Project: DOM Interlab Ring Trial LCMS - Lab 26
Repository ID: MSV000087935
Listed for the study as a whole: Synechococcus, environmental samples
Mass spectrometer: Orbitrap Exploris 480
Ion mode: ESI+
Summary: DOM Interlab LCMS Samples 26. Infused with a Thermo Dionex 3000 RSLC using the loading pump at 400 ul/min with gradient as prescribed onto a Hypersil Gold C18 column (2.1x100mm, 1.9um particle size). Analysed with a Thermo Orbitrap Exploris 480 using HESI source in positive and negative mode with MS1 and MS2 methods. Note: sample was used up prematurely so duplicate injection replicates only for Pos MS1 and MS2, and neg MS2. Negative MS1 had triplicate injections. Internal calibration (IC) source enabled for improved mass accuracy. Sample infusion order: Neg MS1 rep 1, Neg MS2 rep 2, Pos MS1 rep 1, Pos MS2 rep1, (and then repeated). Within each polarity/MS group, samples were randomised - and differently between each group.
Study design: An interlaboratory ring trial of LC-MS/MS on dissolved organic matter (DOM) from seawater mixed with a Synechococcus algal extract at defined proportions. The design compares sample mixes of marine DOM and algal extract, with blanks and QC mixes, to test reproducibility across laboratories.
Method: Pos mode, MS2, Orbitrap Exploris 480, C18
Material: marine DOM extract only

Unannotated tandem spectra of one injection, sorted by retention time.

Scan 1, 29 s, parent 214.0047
Low (<5%) at m/z 131.9057 158.0274 48.0379 190.9647 61.9325.
Mid (5-20%) at m/z 203.0846 208.9638 190.9523 172.9782 84.9597.
High (20-50%) at m/z 214.0048.
Top (>50%) at m/z 190.9887 202.0777.

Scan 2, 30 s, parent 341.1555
Low (<5%) at m/z 202.0777 158.9641.
Mid (5-20%) at m/z 272.9444.
High (20-50%) at m/z 204.9570.
Top (>50%) at m/z 90.9766.

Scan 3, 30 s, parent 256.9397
Low (<5%) at m/z 165.1176 230.0186 245.3093 93.0238.
Mid (5-20%) at m/z 203.0857 90.9768.
High (20-50%) at m/z 120.9872.
Top (>50%) at m/z 202.0777.

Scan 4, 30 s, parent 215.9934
Mid (5-20%) at m/z 210.9879.
High (20-50%) at m/z 192.9774 192.9923 203.0854.
Top (>50%) at m/z 202.0777.

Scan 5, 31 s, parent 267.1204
Low (<5%) at m/z 104.9925 244.0035 177.0131 244.0396 113.0370 178.9960.
Mid (5-20%) at m/z 203.0856 104.1069 209.0782 105.1104 179.1042.
Top (>50%) at m/z 267.1204 202.0777.

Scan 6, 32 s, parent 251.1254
Low (<5%) at m/z 196.9614 114.8929 163.1095 178.0603 236.7499 233.1140 147.9190 163.9344 155.9440 111.9292 79.1050.
Mid (5-20%) at m/z 203.0852 182.8919 193.0835.
Top (>50%) at m/z 251.1253 202.0777.

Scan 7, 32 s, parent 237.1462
Low (<5%) at m/z 92.0368 109.1014 177.0911 55.0473 154.8139 160.9799 173.8851 202.8546.
Mid (5-20%) at m/z 203.0856 219.1378 82.9451 80.9477 179.1068.
Top (>50%) at m/z 202.0777.

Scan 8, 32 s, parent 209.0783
Low (<5%) at m/z 140.9036 149.0962 121.1013 191.1069 62.9817 107.0853 135.0809 74.9950 93.0703 101.0599 182.9832 115.1270.
Mid (5-20%) at m/z 203.0836 90.9766 209.0789.
Top (>50%) at m/z 80.9478 82.9449 202.0777.

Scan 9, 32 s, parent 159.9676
High (20-50%) at m/z 83.0492 110.0603 86.0602 145.0747 75.8963.
Top (>50%) at m/z 74.0602 98.0601 101.0710 102.0550 87.0441 142.0864 84.0443.

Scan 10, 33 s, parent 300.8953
Low (<5%) at m/z 93.0971 164.9209 114.8967.
Mid (5-20%) at m/z 180.8945.
High (20-50%) at m/z 203.0842 80.9478.
Top (>50%) at m/z 202.0777.

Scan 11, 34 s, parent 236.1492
Low (<5%) at m/z 219.1376 109.1015 177.1273 177.0915 159.0810 133.9748 219.1015 226.9937 163.1120 231.9418 67.0352 147.8314.
Mid (5-20%) at m/z 179.1070 115.9643 137.0963.
High (20-50%) at m/z 203.0856.
Top (>50%) at m/z 202.0777.

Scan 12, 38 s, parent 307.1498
Low (<5%) at m/z 271.1293 263.1763 142.9387 193.0968 275.1594 76.9129 297.0672 103.0383 89.8835.
Mid (5-20%) at m/z 289.1399 275.1233 84.0445 235.1079 194.0810 253.1188.
High (20-50%) at m/z 307.1501 203.0841.
Top (>50%) at m/z 202.0777.

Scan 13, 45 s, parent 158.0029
Low (<5%) at m/z 148.0185 78.9969 147.0233 152.9975.
Mid (5-20%) at m/z 106.9919 97.0076 158.0029.
Top (>50%) at m/z 125.0026.

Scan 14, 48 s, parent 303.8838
Low (<5%) at m/z 298.8785 68.0462 50.9543 248.0886.
High (20-50%) at m/z 280.8680 208.8830 203.0855.
Top (>50%) at m/z 202.0777 226.8936.

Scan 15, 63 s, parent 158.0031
Low (<5%) at m/z 148.0187 78.9971 140.0706 112.0757 130.0081 98.0601 152.9976 127.0067.
Mid (5-20%) at m/z 106.9919 97.0076 158.0029 102.0549.
Top (>50%) at m/z 125.0025.

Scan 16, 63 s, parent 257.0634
Low (<5%) at m/z 111.0443 207.0417 163.0155 227.0493 113.0597 137.0955 79.9864 210.8281 232.8201.
Mid (5-20%) at m/z 203.0843.
Top (>50%) at m/z 257.0632 202.0777.

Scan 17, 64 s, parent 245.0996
Low (<5%) at m/z 70.0651 231.1588 86.0964 97.0285 173.1325 221.8626 69.0697 111.0438 97.0647 121.1013 72.0448 121.9654 72.0805.
Mid (5-20%) at m/z 203.0854.
High (20-50%) at m/z 202.0777.
Top (>50%) at m/z 245.0995.

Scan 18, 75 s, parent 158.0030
Low (<5%) at m/z 78.9970 148.0186 98.0600 126.0549 147.0234 130.0081.
Mid (5-20%) at m/z 97.0075 158.0029.
High (20-50%) at m/z 106.9919.
Top (>50%) at m/z 125.0025.

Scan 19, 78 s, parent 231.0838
Low (<5%) at m/z 126.0551 213.1242 217.1441 107.0860 195.0770 167.0705 86.0966 167.1076 100.9171 153.1274 205.1028 139.0754 110.9436 229.0837 149.9500.
High (20-50%) at m/z 203.0841.
Top (>50%) at m/z 202.0777 231.0844.

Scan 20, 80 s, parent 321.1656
Low (<5%) at m/z 180.0655 194.0817 289.1391 239.1035 193.0972 126.0551 303.0974 153.0534 304.1375 146.9440 269.1995.
Mid (5-20%) at m/z 303.1557 235.1077 271.1294 253.1171.
High (20-50%) at m/z 321.1662 203.0840.
Top (>50%) at m/z 202.0777.

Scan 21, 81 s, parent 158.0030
Low (<5%) at m/z 78.9969 148.0183 152.9974.
Mid (5-20%) at m/z 158.0028 97.0076.
High (20-50%) at m/z 106.9919.
Top (>50%) at m/z 125.0025.

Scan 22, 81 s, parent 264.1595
Low (<5%) at m/z 155.0336 111.0439 232.1175 126.0550 257.7844 118.1094 154.1262.
Mid (5-20%) at m/z 203.0846.
High (20-50%) at m/z 202.0777.
Top (>50%) at m/z 264.1594.

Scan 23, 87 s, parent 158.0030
Low (<5%) at m/z 148.0184 152.9975 78.9972 147.0230 98.0600.
Mid (5-20%) at m/z 106.9919 97.0075 158.0028.
Top (>50%) at m/z 125.0025.

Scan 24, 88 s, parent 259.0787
Low (<5%) at m/z 245.1750 86.0964 149.1329 97.0282 84.0444 62.0450 193.1772 163.1481.
Mid (5-20%) at m/z 203.0834 241.1187 116.0707.
Top (>50%) at m/z 259.0791 202.0777.

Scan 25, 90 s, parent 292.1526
Low (<5%) at m/z 255.0976 185.0919 197.0914 284.1364 192.1381 241.0824 74.0600 60.0444 104.8690 226.1308 270.1217 288.8030 131.0497 75.9048.
Mid (5-20%) at m/z 285.1452 203.0848.
High (20-50%) at m/z 202.0777.
Top (>50%) at m/z 292.1532.

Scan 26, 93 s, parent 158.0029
Low (<5%) at m/z 148.0184 98.0599 152.9973 78.9971.
Mid (5-20%) at m/z 106.9919 97.0076 158.0028.
Top (>50%) at m/z 125.0025.

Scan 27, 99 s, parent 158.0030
Low (<5%) at m/z 148.0185 98.0600 152.9974 78.9970.
Mid (5-20%) at m/z 106.9919 97.0075 158.0028.
Top (>50%) at m/z 125.0025.

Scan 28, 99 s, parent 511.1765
Low (<5%) at m/z 287.1114 97.0285 215.0646 165.0147 85.0285 342.1268 160.0959 131.0857 394.0007 475.1590 278.9716 77.9431.
Mid (5-20%) at m/z 203.0847 511.1803 493.1663.
Top (>50%) at m/z 202.0777.

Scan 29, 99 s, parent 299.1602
Low (<5%) at m/z 239.1385 224.1154 282.0956 236.0913 180.0648 220.1221 190.8798 70.9276 75.9557 60.9994.
Mid (5-20%) at m/z 203.0852 252.1109 284.1365 225.1233 253.1179.
High (20-50%) at m/z 202.0777.
Top (>50%) at m/z 299.1595.

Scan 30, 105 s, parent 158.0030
Low (<5%) at m/z 148.0185 98.0599 140.0707.
Mid (5-20%) at m/z 106.9919 97.0075 158.0029.
Top (>50%) at m/z 125.0025.

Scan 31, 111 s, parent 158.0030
Low (<5%) at m/z 148.0185 98.0599 130.0652 78.9971 112.0760.
Mid (5-20%) at m/z 106.9919 97.0076 158.0028.
Top (>50%) at m/z 125.0025.

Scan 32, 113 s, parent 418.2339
Low (<5%) at m/z 400.1521 383.0973 374.1716 70.0651 74.9902 210.1132 115.8376.
Mid (5-20%) at m/z 203.0848.
Top (>50%) at m/z 418.2336 202.0777.

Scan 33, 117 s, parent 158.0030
Low (<5%) at m/z 126.0915 98.0600 78.9971 112.0756 130.0077 116.0705 130.0651 152.9974 126.0550.
Mid (5-20%) at m/z 106.9919 97.0076 158.0029 148.0185.
Top (>50%) at m/z 125.0025.

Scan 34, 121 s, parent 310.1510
Low (<5%) at m/z 264.1224 168.0659 136.0762 205.0975 120.0812 248.0921.
Mid (5-20%) at m/z 203.0835 292.1185 293.1137 292.0818 264.0867 177.1023 292.1543 292.1004 174.1242 292.1363.
Top (>50%) at m/z 202.0777 310.1495.

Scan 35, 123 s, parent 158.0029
Low (<5%) at m/z 148.0186 78.9972 114.9716 112.0756 152.9975 130.0078 98.0599.
Mid (5-20%) at m/z 106.9920 97.0076 158.0030.
Top (>50%) at m/z 125.0026.

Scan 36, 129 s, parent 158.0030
Low (<5%) at m/z 148.0184 78.9969 98.0599 126.0551 68.0495 140.0707 130.0081 112.0759.
Mid (5-20%) at m/z 158.0029 97.0076.
High (20-50%) at m/z 106.9919.
Top (>50%) at m/z 125.0025.

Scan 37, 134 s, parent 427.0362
Low (<5%) at m/z 391.1041 299.1257 409.1620 345.0972 257.1199 212.0563 410.1436 178.0638 381.1307 160.0611 245.1718 375.0457.
Mid (5-20%) at m/z 269.1132 409.1251 271.1290.
High (20-50%) at m/z 203.0856.
Top (>50%) at m/z 202.0777 427.0363.

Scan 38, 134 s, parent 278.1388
Low (<5%) at m/z 260.0907 246.1116 232.0958 213.9215 250.1057 184.0963 126.0546 260.1268 246.1329 204.1010 255.0790 136.0614 86.0962 206.0804 125.0594.
Mid (5-20%) at m/z 203.0847.
High (20-50%) at m/z 202.0777.
Top (>50%) at m/z 278.1375.

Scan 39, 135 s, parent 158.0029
Low (<5%) at m/z 148.0186 78.9970 130.0081 126.9960 98.0600 152.9973 114.9714.
Mid (5-20%) at m/z 101.0168 97.0076 158.0033.
High (20-50%) at m/z 106.9919.
Top (>50%) at m/z 125.0026.

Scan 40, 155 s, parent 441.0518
Low (<5%) at m/z 299.1239 223.1076 271.0928 258.0966 226.0708 314.1469 203.0835 297.1450 267.1349 253.1180 227.1029 426.0291 241.1177.
Mid (5-20%) at m/z 285.1445 202.0777 313.1392.
High (20-50%) at m/z 283.1288.
Top (>50%) at m/z 441.0518.

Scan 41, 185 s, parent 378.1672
Low (<5%) at m/z 332.1149 112.0757 346.1360 360.1830 328.1517 298.2000 152.1074 72.0807 324.1218 273.1229 314.1382.
Mid (5-20%) at m/z 203.0847 360.1111 346.1627 360.1497.
High (20-50%) at m/z 202.0777.
Top (>50%) at m/z 280.1906 378.1654.

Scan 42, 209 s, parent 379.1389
Mid (5-20%) at m/z 333.1351 287.1278 343.1197 287.0901 273.1109 255.1018 333.0983 343.0922 231.1012 301.1073 297.1128 245.1174.
High (20-50%) at m/z 361.1010 361.1349 347.1254 203.0839 315.1196.
Top (>50%) at m/z 202.0777.

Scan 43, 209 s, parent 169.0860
Low (<5%) at m/z 141.0548 137.0599 85.0649.
Mid (5-20%) at m/z 81.0698 95.0855 141.0913 95.0492 43.0178 97.0648 151.0391 69.0336 99.0805.
High (20-50%) at m/z 151.0754 111.0440 127.0753.
Top (>50%) at m/z 169.0860 109.0648 123.0804.

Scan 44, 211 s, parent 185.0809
Mid (5-20%) at m/z 97.0647 167.1067 157.0649 121.0649 123.0806 111.0806.
High (20-50%) at m/z 157.1012 111.0441 125.0234 79.0542 117.9797 129.0701 107.0491.
Top (>50%) at m/z 185.0808 167.0703 125.0597 139.0755 153.0547.

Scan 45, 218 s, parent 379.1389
Mid (5-20%) at m/z 203.0831 227.1066 287.1277 333.0959 269.1165 231.1016 361.0927 301.1076 343.1192 361.1718 315.0867 319.1286.
High (20-50%) at m/z 361.1317 347.1236 315.1215 333.1350 273.1113.
Top (>50%) at m/z 202.0777.

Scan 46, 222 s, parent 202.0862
Low (<5%) at m/z 143.0731 86.0964 100.1120 146.1178 144.0445 142.0654 158.0964 174.0917.
Mid (5-20%) at m/z 142.1591 170.0602.
High (20-50%) at m/z 202.0867.
Top (>50%) at m/z 160.0758.

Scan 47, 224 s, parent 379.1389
Mid (5-20%) at m/z 273.1110 343.1156 361.1734 333.0938 269.1169 287.1257 259.0956 361.0954 287.0923 245.1170 255.1015 301.1074.
High (20-50%) at m/z 361.1317 347.1238 315.1213 333.1354 203.0841.
Top (>50%) at m/z 202.0777.

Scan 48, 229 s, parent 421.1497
Mid (5-20%) at m/z 203.0838 375.1460 389.1338 357.1350 403.1043 375.1084 361.1313 343.1199 403.1817 269.1175 315.1227 385.1306 339.1237 329.1386 357.0990.
High (20-50%) at m/z 403.1447.
Top (>50%) at m/z 202.0777 421.1556.

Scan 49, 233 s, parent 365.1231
Mid (5-20%) at m/z 259.0957 333.1121 287.0910 241.0859 201.0912 305.1025 329.1369 255.1014 301.1442.
High (20-50%) at m/z 347.1160 319.1157 333.1468 347.1545 273.1112 301.1053 203.0837.
Top (>50%) at m/z 365.1260 202.0777.

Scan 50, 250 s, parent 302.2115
Low (<5%) at m/z 203.0847 267.1229 284.0917 285.1344 284.1296.
Mid (5-20%) at m/z 202.0777.
Top (>50%) at m/z 302.2116.

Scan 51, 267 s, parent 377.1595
Mid (5-20%) at m/z 285.1117 313.1418 257.1166 271.0962 203.0835 341.1375 285.1474 271.1316 299.1253 317.1398 243.1015 317.1025.
High (20-50%) at m/z 359.1508 331.1163 331.1524 359.1114.
Top (>50%) at m/z 377.1626 202.0777.

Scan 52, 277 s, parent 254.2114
Low (<5%) at m/z 194.1173 198.0809 236.1001 222.0758 84.0806 194.0803 180.1016 208.1050 236.1272 194.0899 133.1013 237.1124 208.1326 152.0786.
Mid (5-20%) at m/z 203.0838 222.1124.
Top (>50%) at m/z 254.2112 202.0777.

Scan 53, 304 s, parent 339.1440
Mid (5-20%) at m/z 203.0833 219.1017 173.0964 191.1067 247.0971 243.1018 289.1066 201.0908 215.1071 303.1224.
High (20-50%) at m/z 261.1118 321.1318 279.1199 233.1174 293.1387 275.1279.
Top (>50%) at m/z 202.0777 339.1401.

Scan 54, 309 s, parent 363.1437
Mid (5-20%) at m/z 271.1323 229.1226 229.0863 275.1273 289.1425 215.1060.
High (20-50%) at m/z 303.1215 345.1702 285.1117 257.1172 299.1276 331.1187 203.0843 299.1639 243.1013.
Top (>50%) at m/z 202.0777 317.1379 345.1339.

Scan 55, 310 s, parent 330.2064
Low (<5%) at m/z 298.1282 313.1281 69.0334 295.1171 267.1224 235.0970 270.1135 266.1027 242.1248 286.2162 295.1526 228.1101 93.0698 167.0702.
Mid (5-20%) at m/z 203.0829 202.1435.
High (20-50%) at m/z 202.0777.
Top (>50%) at m/z 330.2064.

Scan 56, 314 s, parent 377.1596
Mid (5-20%) at m/z 229.1214 285.1476 215.1069 313.1071.
High (20-50%) at m/z 331.1532 313.1429 219.1127 317.1372 271.1326 299.1272 331.1163 285.1119 341.1386 317.1009 359.1101 257.1166.
Top (>50%) at m/z 202.0777 359.1499.

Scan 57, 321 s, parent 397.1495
Mid (5-20%) at m/z 379.1353 203.0844 291.1214 347.1128 301.1066 305.1004 351.1411 231.1017 259.0965 273.1123 333.1334 361.1279 245.1172 287.0920 175.0755.
High (20-50%) at m/z 319.1167.
Top (>50%) at m/z 202.0777 397.1468.

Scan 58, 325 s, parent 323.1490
Mid (5-20%) at m/z 217.0857 277.1063 203.1065 291.1202 287.1277 231.1014 231.1382 249.1113 189.0908.
High (20-50%) at m/z 305.1376 277.1427 263.1268 245.1168 217.1223 259.1332 263.0922.
Top (>50%) at m/z 323.1460 202.0777.

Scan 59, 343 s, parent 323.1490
Mid (5-20%) at m/z 245.1176 235.1328 231.1012 217.1224 259.1329 263.0902 291.1200 277.1077 203.1064 203.0829 189.0909 249.1112 305.1722.
High (20-50%) at m/z 305.1375 277.1426 263.1274.
Top (>50%) at m/z 323.1468 202.0777.

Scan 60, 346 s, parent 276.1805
Low (<5%) at m/z 188.1152 256.0542 248.1278 95.0856 86.0965 244.0961 174.0997 115.0758 258.0759 178.0942 55.0180 169.8942.
Mid (5-20%) at m/z 203.0830 216.1017 258.1133 199.0969 216.1231.
Top (>50%) at m/z 202.0777.
